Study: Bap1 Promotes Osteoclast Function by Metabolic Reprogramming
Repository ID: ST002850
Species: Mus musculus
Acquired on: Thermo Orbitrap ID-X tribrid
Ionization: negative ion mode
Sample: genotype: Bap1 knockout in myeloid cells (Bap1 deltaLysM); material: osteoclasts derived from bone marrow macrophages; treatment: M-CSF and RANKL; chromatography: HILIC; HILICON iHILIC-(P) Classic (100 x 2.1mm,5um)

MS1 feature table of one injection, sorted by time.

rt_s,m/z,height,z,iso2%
150,300.039,4.0e3,-,-
150,141.021,3.8e3,-,-
150,346.015,3.1e3,-,-
150,134.051,3.0e3,-,-
150,348.013,2.8e3,-,-
150,312.095,2.5e3,-,-
150,123.020,2.0e3,-,-
150,235.933,1.9e3,-,-
150,140.072,1.8e3,-,-
150,163.061,1.4e3,-,-
150,153.056,1.3e3,-,-
150,185.057,1.3e3,-,-
152,116.934,1.7e4,-,-
152,142.917,1.5e4,-,-
152,309.096,6.8e3,-,-
152,294.180,2.5e3,-,-
152,448.043,2.5e3,-,-
152,189.077,1.7e3,-,-
152,128.041,1.7e3,-,-
154,134.050,5.6e3,-,-
154,208.119,3.2e3,-,-
154,125.024,1.9e3,-,-
154,172.098,1.3e3,-,-
156,96.978,1.5e4,-,-
156,71.014,6.4e3,-,-
156,167.851,3.7e3,-,-
156,151.061,2.7e3,-,-
156,213.077,1.5e3,-,-
158,504.133,2.7e3,-,-
158,135.066,2.1e3,-,-
158,307.167,1.6e3,-,-
158,171.848,1.6e3,-,-
158,213.974,1.6e3,-,-
158,138.987,1.5e3,-,-
158,160.949,1.5e3,-,-
159,91.030,2.7e4,-,-
159,117.929,9.1e3,-,-
159,227.961,4.1e3,-,-
159,504.139,3.1e3,-,-
159,302.001,2.4e3,-,-
159,339.124,2.1e3,-,-
159,207.962,2.1e3,-,-
159,105.046,2.0e3,-,-
159,148.061,2.0e3,-,-
159,113.049,2.0e3,-,-
159,245.094,1.9e3,-,-
159,112.054,1.9e3,-,-
159,185.155,1.7e3,-,-
159,158.046,1.4e3,-,-
161,96.977,2.1e4,-,-
161,88.041,1.4e4,-,-
161,281.249,6.9e3,-,-
161,237.088,3.1e3,-,-
161,97.066,2.9e3,-,-
161,424.221,1.6e3,-,-
161,212.018,1.4e3,-,-
161,95.050,1.4e3,-,-
163,155.002,4.5e4,-,-
163,114.936,4.0e4,-,-
163,95.980,3.2e4,-,-
163,129.039,3.1e4,-,-
163,130.931,2.3e4,-,-
163,99.926,1.3e4,-,-
163,87.009,1.3e4,-,-
163,284.268,1.3e4,1,-
163,154.947,9.8e3,-,-
163,172.958,9.0e3,-,-
163,305.018,8.6e3,-,-
163,147.030,7.1e3,-,-
163,144.975,3.2e3,-,-
163,272.884,3.1e3,-,-
163,88.988,2.2e3,-,-
163,327.997,1.9e3,-,-
163,136.077,1.9e3,-,-
163,100.926,1.8e3,-,-
163,103.023,1.4e3,-,-
163,145.041,1.4e3,-,-
165,251.079,3.4e4,1,6
165,324.986,1.4e4,-,-
165,132.929,1.1e4,-,-
165,372.104,6.3e3,-,-
165,279.233,5.3e3,-,-
165,396.070,4.9e3,-,-
165,306.058,2.5e3,-,-
165,139.076,1.8e3,-,-
165,273.135,1.6e3,-,-
165,141.067,1.6e3,-,-
165,425.014,1.6e3,-,-
165,122.061,1.5e3,-,-
165,270.102,1.3e3,-,-
167,110.025,7.1e3,-,-
167,140.035,2.1e3,-,-
167,153.092,1.4e3,-,-
167,94.986,1.3e3,-,-
168,93.045,3.8e3,-,-
168,87.004,2.4e3,-,-
168,200.056,1.4e3,-,-
170,396.073,5.6e3,-,-
170,192.911,1.6e3,-,-
170,271.229,1.6e3,-,-
172,194.906,3.3e4,-,-
172,187.098,2.7e4,1,-
172,322.988,1.5e4,-,-
172,125.097,3.2e3,-,-
172,103.015,3.1e3,-,-
172,245.078,2.3e3,-,-
172,152.035,2.2e3,-,-
172,390.116,1.9e3,-,-
172,129.092,1.6e3,-,-
172,123.020,1.6e3,-,-
172,325.990,1.5e3,-,-
174,95.980,2.6e4,-,-
174,173.495,6.1e3,-,-
174,254.882,4.6e3,-,-
174,167.837,4.3e3,-,-
174,252.884,4.0e3,-,-
174,169.834,3.8e3,-,-
174,135.045,3.4e3,-,-
174,93.019,2.3e3,-,-
174,433.027,1.8e3,-,-
174,171.832,1.6e3,-,-
176,94.925,1.4e4,-,-
176,195.906,3.9e3,-,-
176,267.183,3.1e3,-,-
176,302.066,2.5e3,-,-
176,74.962,1.6e3,-,-
176,287.055,1.3e3,-,-
178,208.935,4.4e4,-,-
178,135.895,3.4e4,-,-
178,164.012,2.6e4,-,-
178,102.020,2.3e4,-,-
178,147.049,8.2e3,1,-
178,311.912,5.0e3,-,-
178,440.874,3.6e3,-,-
178,138.890,2.9e3,-,-
178,281.055,2.4e3,-,-
178,153.868,1.7e3,-,-
178,380.906,1.5e3,-,-
179,134.047,2.5e4,-,-
179,189.040,9.0e3,-,-
179,193.072,2.3e3,-,-
179,192.034,1.6e3,-,-
179,256.094,1.4e3,-,-
181,166.054,4.5e4,-,-
181,155.002,4.3e4,-,-
181,166.009,1.1e4,-,-
181,431.029,2.1e3,-,-
181,439.877,1.7e3,-,-
181,207.051,1.6e3,-,-
181,265.148,1.6e3,-,-
183,164.012,3.0e4,-,-
183,162.042,2.2e4,-,-
183,132.900,1.6e4,-,-
183,175.018,4.8e3,-,-
183,229.048,3.9e3,-,-
183,128.038,3.9e3,-,-
183,282.252,2.1e3,-,-
183,283.068,1.8e3,-,-
183,131.046,1.7e3,-,-
183,156.998,1.7e3,-,-
183,436.891,1.6e3,-,-
183,136.991,1.6e3,-,-
183,227.093,1.4e3,-,-
183,229.108,1.3e3,-,-
183,294.075,1.3e3,-,-
183,227.165,1.3e3,-,-
185,312.908,2.0e4,-,-
185,258.921,1.7e4,-,-
185,297.193,1.4e4,-,-
185,137.892,1.1e4,-,-
185,314.905,8.6e3,-,-
185,331.919,8.3e3,-,-
185,329.923,7.8e3,-,-
185,257.925,4.4e3,-,-
185,182.022,4.2e3,-,-
185,259.921,3.5e3,-,-
185,350.109,3.4e3,-,-
185,306.076,3.4e3,-,-
185,225.055,3.3e3,-,-
185,270.813,3.1e3,-,-
185,434.892,3.0e3,-,-
185,333.915,2.7e3,-,-
185,336.898,2.7e3,-,-
185,117.046,1.8e3,-,-
185,174.907,1.6e3,-,-
185,227.129,1.5e3,-,-
185,119.947,1.5e3,-,-
187,162.042,4.0e4,1,-
187,94.925,2.3e4,-,-
187,198.019,5.3e3,-,-
187,440.870,2.8e3,-,-
187,178.054,2.7e3,-,-
187,435.894,2.5e3,-,-
187,176.905,2.1e3,-,-
187,356.916,2.1e3,-,-
187,271.119,1.7e3,-,-
187,228.205,1.7e3,-,-
187,172.028,1.7e3,-,-
187,72.993,1.7e3,-,-
188,91.030,2.2e4,-,-
188,75.009,1.9e4,-,-
188,119.036,5.4e3,-,-
188,147.044,2.2e3,-,-
188,134.061,1.6e3,-,-
190,87.009,1.2e4,-,-
190,248.080,1.7e3,-,-
190,165.015,1.6e3,-,-
190,334.913,1.6e3,-,-
190,120.020,1.5e3,-,-
192,208.028,2.3e3,-,-
192,199.061,1.6e3,-,-
192,155.866,1.3e3,-,-
194,135.895,3.0e4,-,-
194,233.103,2.7e3,-,-
194,203.092,2.1e3,-,-
194,185.118,2.0e3,-,-
194,137.072,1.8e3,-,-
194,567.390,1.8e3,-,-
194,238.128,1.7e3,-,-
194,146.036,1.3e3,-,-
196,151.026,2.1e4,-,-
196,173.496,7.0e3,-,-
196,238.109,4.7e3,-,-
196,269.051,3.9e3,-,-
196,621.314,3.1e3,-,-
196,189.077,2.4e3,-,-
196,229.072,2.2e3,-,-
196,260.918,1.9e3,-,-
196,162.031,1.8e3,-,-
197,93.009,3.4e4,-,-
197,147.045,1.8e4,1,10
197,201.053,1.8e4,1,31
197,300.039,5.8e3,-,-
197,199.038,5.4e3,-,-
197,164.076,4.0e3,-,-
197,122.036,3.1e3,-,-
197,175.061,3.1e3,-,-
197,197.068,2.0e3,-,-
197,100.004,1.9e3,-,-
197,159.041,1.4e3,-,-
199,132.954,1.8e4,-,-
199,187.019,5.9e3,-,-
199,134.897,4.6e3,-,-
199,130.041,3.4e3,-,-
199,215.092,3.2e3,-,-
199,299.202,2.7e3,-,-
199,134.036,2.6e3,-,-
199,303.233,2.3e3,-,-
199,201.035,1.9e3,-,-
199,176.046,1.9e3,-,-
199,150.887,1.9e3,-,-
199,265.148,1.9e3,-,-
199,435.893,1.7e3,-,-
199,177.077,1.7e3,-,-
201,185.022,1.6e4,-,-
201,96.977,1.4e4,-,-
201,244.094,5.3e3,-,-
201,117.030,4.0e3,-,-
201,170.024,1.9e3,-,-
201,133.051,1.8e3,-,-
201,317.161,1.8e3,-,-
201,219.087,1.3e3,-,-
203,116.928,2.7e4,-,-
203,76.970,2.5e4,-,-
203,621.322,1.0e4,1,33
203,232.925,5.6e3,-,-
203,141.020,4.7e3,-,-
203,313.908,4.2e3,-,-
203,157.052,3.1e3,-,-
203,211.931,3.0e3,-,-
203,196.073,3.0e3,-,-
203,241.108,2.7e3,-,-
203,217.108,2.6e3,-,-
203,174.056,2.3e3,-,-
203,201.077,2.1e3,-,-
203,243.160,1.7e3,-,-
203,74.962,1.5e3,-,-
203,111.056,1.5e3,-,-
203,213.077,1.3e3,-,-
205,330.919,3.9e4,-,-
205,102.020,3.5e4,1,-
205,200.048,3.3e4,-,-
205,210.932,3.2e4,-,-
205,196.065,2.2e4,-,-
205,202.045,2.1e4,-,-
205,262.060,1.8e4,-,-
205,332.916,1.7e4,-,-
205,209.934,6.2e3,-,-
205,264.057,5.9e3,-,-
205,226.083,5.1e3,-,-
205,286.912,3.9e3,-,-
205,235.072,3.7e3,-,-
205,110.036,3.5e3,-,-
205,277.931,3.1e3,-,-
205,226.012,3.0e3,-,-
205,153.007,3.0e3,-,-
205,399.273,2.9e3,-,-
205,152.884,2.3e3,-,-
205,131.046,2.2e3,-,-
205,124.052,2.2e3,-,-
205,277.129,2.0e3,-,-
205,115.030,1.9e3,-,-
205,130.066,1.9e3,-,-
205,229.145,1.6e3,-,-
205,93.046,1.3e3,-,-
206,83.025,4.0e4,-,-
206,114.936,2.9e4,-,-
206,94.983,4.1e3,-,-
206,108.020,3.8e3,-,-
206,434.894,3.2e3,-,-
206,380.906,2.6e3,-,-
206,187.003,2.3e3,-,-
206,223.029,1.9e3,-,-
206,436.890,1.8e3,-,-
206,159.031,1.8e3,-,-
206,134.061,1.5e3,-,-
208,72.943,1.2e4,-,-
208,193.038,3.4e3,-,-
208,185.057,2.6e3,-,-
210,157.027,4.1e4,-,-
210,303.002,8.1e3,-,-
210,166.027,4.9e3,-,-
210,85.004,4.8e3,-,-
210,227.021,1.9e3,-,-
210,253.020,1.8e3,-,-
210,110.976,1.7e3,-,-
212,121.051,3.5e4,-,-
212,94.925,3.2e4,-,-
212,207.014,2.5e4,-,-
212,163.007,2.3e4,-,-
212,224.028,1.5e4,-,-
212,70.946,1.3e4,-,-
212,206.017,6.6e3,-,-
212,261.001,4.4e3,-,-
212,355.068,3.9e3,-,-
212,226.024,3.7e3,-,-
212,130.996,3.5e3,-,-
212,251.095,3.4e3,-,-
212,200.015,2.9e3,-,-
212,297.153,1.9e3,-,-
212,101.036,1.4e3,-,-
212,213.149,1.3e3,-,-
214,93.010,2.9e4,1,-
214,116.928,2.0e4,-,-
214,159.024,1.4e4,-,-
214,198.017,7.2e3,-,-
214,181.072,6.0e3,-,-
214,430.301,5.3e3,1,81
214,110.899,3.8e3,-,-
214,172.098,1.7e3,-,-
214,140.035,1.6e3,-,-
214,160.991,1.4e3,-,-
216,96.977,9.6e3,-,-
216,387.078,5.1e3,-,-
216,256.131,4.6e3,-,-
216,158.031,2.4e3,-,-
216,165.067,1.3e3,-,-
217,152.047,7.0e3,-,-
217,307.108,6.1e3,-,-
217,155.035,1.4e3,-,-
219,178.072,2.8e4,1,-
219,454.319,1.7e4,1,-
219,428.293,1.4e4,-,-
219,454.316,1.2e4,1,-
219,102.056,9.7e3,-,-
219,406.265,4.3e3,-,-
219,183.984,3.5e3,-,-
219,132.020,2.5e3,-,-
219,210.055,2.0e3,-,-
221,94.925,2.9e4,-,-
221,135.031,2.3e4,-,-
221,136.863,7.5e3,-,-
221,301.152,2.8e3,-,-
221,414.199,2.7e3,-,-
221,154.062,1.6e3,-,-
221,145.052,1.5e3,-,-
223,187.072,1.3e4,-,-
223,116.072,8.7e3,-,-
223,176.093,4.9e3,-,-
223,130.041,4.0e3,-,-
223,170.082,3.3e3,-,-
223,309.119,2.9e3,-,-
223,136.051,2.8e3,-,-
223,199.098,2.6e3,-,-
224,132.868,3.4e4,-,-
224,267.082,2.8e4,-,-
224,267.064,2.7e4,-,-
224,173.057,2.5e4,-,-
224,126.905,1.8e4,-,-
224,92.025,1.6e4,-,-
224,87.009,1.5e4,-,-
224,294.179,1.0e4,-,-
224,420.129,8.4e3,-,-
224,407.024,7.5e3,-,-
224,166.018,6.5e3,-,-
224,325.032,5.8e3,-,-
224,325.184,5.8e3,-,-
224,185.082,5.2e3,-,-
224,133.041,4.5e3,-,-
224,242.176,4.1e3,-,-
